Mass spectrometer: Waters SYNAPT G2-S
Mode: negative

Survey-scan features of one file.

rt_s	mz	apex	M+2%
271	537.318	3.1e4	-
271	559.300	1.9e4	6
271	336.142	6.9e3	-
271	447.129	5.6e3	6
274	477.258	4.2e3	-
275	186.113	1.0e5	1
275	395.215	1.3e4	-
278	254.139	6.4e3	-
280	263.128	5.3e3	-
281	261.113	9.5e3	-
281	225.076	5.9e3	-
282	361.150	4.0e3	-
291	373.186	1.3e5	3
291	747.380	1.2e4	-
291	264.073	5.6e3	8
291	769.361	4.7e3	11
292	441.173	8.0e3	-
294	263.128	8.2e3	-
297	155.107	1.5e4	-
297	221.079	5.7e3	-
297	387.202	4.6e3	-
299	323.116	1.8e4	-
300	259.097	1.4e4	-
302	387.166	7.1e3	-
303	256.155	6.4e3	-
306	266.139	4.8e3	-
311	383.170	2.2e4	5
311	203.128	5.9e3	-
322	186.113	7.4e3	-
323	203.128	1.1e4	-
325	253.050	6.5e4	-
325	449.108	1.5e4	5
327	155.107	1.8e4	-
327	221.079	9.7e3	-
327	199.097	9.3e3	-
329	255.065	2.1e4	-
329	371.080	7.1e3	-
334	301.128	5.1e3	-
335	385.186	9.7e3	-
335	242.139	4.6e3	-
337	375.165	2.8e4	4
339	443.098	1.6e4	4
339	335.022	8.8e3	4
340	155.107	8.7e3	-
340	199.097	5.3e3	-
340	221.079	3.9e3	-
342	449.108	4.0e3	-
343	153.019	2.7e4	-
343	198.113	1.4e4	-
343	387.166	4.5e3	-
348	333.007	3.6e5	4
348	253.050	1.2e5	2
349	391.197	4.1e3	-
350	419.228	7.7e3	-
351	201.113	2.6e5	1
351	139.112	1.9e4	-
351	256.155	1.6e4	-
351	223.095	1.5e4	-
351	198.113	3.9e3	-
352	703.368	1.2e4	8
352	525.035	4.4e3	-
353	283.061	7.6e3	20
354	363.018	3.1e4	5
354	449.109	5.3e3	-
355	335.022	7.5e3	-
356	201.113	1.6e5	-
358	433.114	9.4e4	3
358	487.088	2.4e4	-
358	291.000	9.6e3	14
358	337.038	7.5e3	7
358	257.082	5.3e3	-
358	455.096	4.5e3	-
359	431.192	6.8e3	-
360	387.202	1.7e4	-
360	413.217	6.2e3	-
361	360.148	5.2e3	-
363	389.218	3.2e4	-
370	402.170	4.9e3	-
371	459.093	5.7e3	-
373	401.217	2.4e4	-
373	242.139	6.2e3	-
374	387.202	1.2e4	-
375	286.165	2.7e4	-
375	408.166	2.4e4	-
375	333.006	1.1e4	5
376	271.061	1.6e4	-
377	304.148	2.6e4	-
377	360.148	2.5e4	6
378	355.139	1.0e5	-
378	203.128	8.4e3	-
379	198.113	9.7e3	-
379	212.129	5.2e3	-
379	200.128	4.7e3	-
380	461.108	1.0e4	-
382	331.139	1.8e4	-
382	374.153	1.1e4	-
382	175.024	6.6e3	-
382	215.128	6.3e3	-
382	113.024	5.7e3	-
383	472.254	1.2e4	-
